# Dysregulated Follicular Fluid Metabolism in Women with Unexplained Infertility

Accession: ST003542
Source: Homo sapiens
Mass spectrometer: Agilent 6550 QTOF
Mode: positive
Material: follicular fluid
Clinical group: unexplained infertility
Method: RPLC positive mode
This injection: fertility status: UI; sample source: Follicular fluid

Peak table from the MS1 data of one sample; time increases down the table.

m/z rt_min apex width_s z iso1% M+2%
285.2553 12.15 6.6e3 53 - - -
397.3794 12.15 6.3e3 35 - - -
625.5864 12.15 3.5e3 18 - - -
980.8545 12.15 3.4e3 25 - - -
301.2866 12.15 3.2e3 40 - - -
123.1159 12.15 2.8e3 47 - - -
893.8270 12.15 2.7e3 40 - - -
231.2091 12.15 2.5e3 26 - - -
193.1931 12.15 2.4e3 16 - - -
664.7279 12.19 1.8e4 19 1 47 -
257.2246 12.19 1.6e4 49 1 22 -
175.1469 12.19 1.5e4 47 1 18 -
287.2713 12.19 1.1e4 46 1 23 -
650.7123 12.19 1.1e4 15 1 48 -
259.2400 12.19 1.1e4 49 1 22 -
115.0535 12.19 1.1e4 53 - - -
189.1624 12.19 1.1e4 49 - - -
233.2247 12.19 9.9e3 46 - - -
831.6944 12.19 7.8e3 93 - - -
217.1935 12.19 7.4e3 49 - - -
133.1002 12.19 6.5e3 53 - - -
636.6961 12.19 6.4e3 18 - - -
383.3635 12.19 5.8e3 47 - - -
219.2092 12.19 5.5e3 53 - - -
435.3294 12.19 5.4e3 46 - - -
145.1001 12.19 5.2e3 53 - - -
678.7432 12.19 4.9e3 11 - - -
271.2400 12.19 4.6e3 49 - - -
760.8227 12.19 4.5e3 15 - - -
401.3745 12.19 4.4e3 44 - - -
701.5611 12.19 3.7e3 294 - - -
621.5555 12.19 3.7e3 26 - - -
187.1466 12.19 3.5e3 46 - - -
958.8698 12.19 3.3e3 22 - - -
395.3622 12.19 3.3e3 76 - - -
993.9273 12.19 3.2e3 21 - - -
868.6714 12.19 2.8e3 49 - - -
944.8449 12.19 2.0e3 16 - - -
839.6896 12.24 1.7e4 97 1 50 -
510.5565 12.24 1.1e4 20 1 35 -
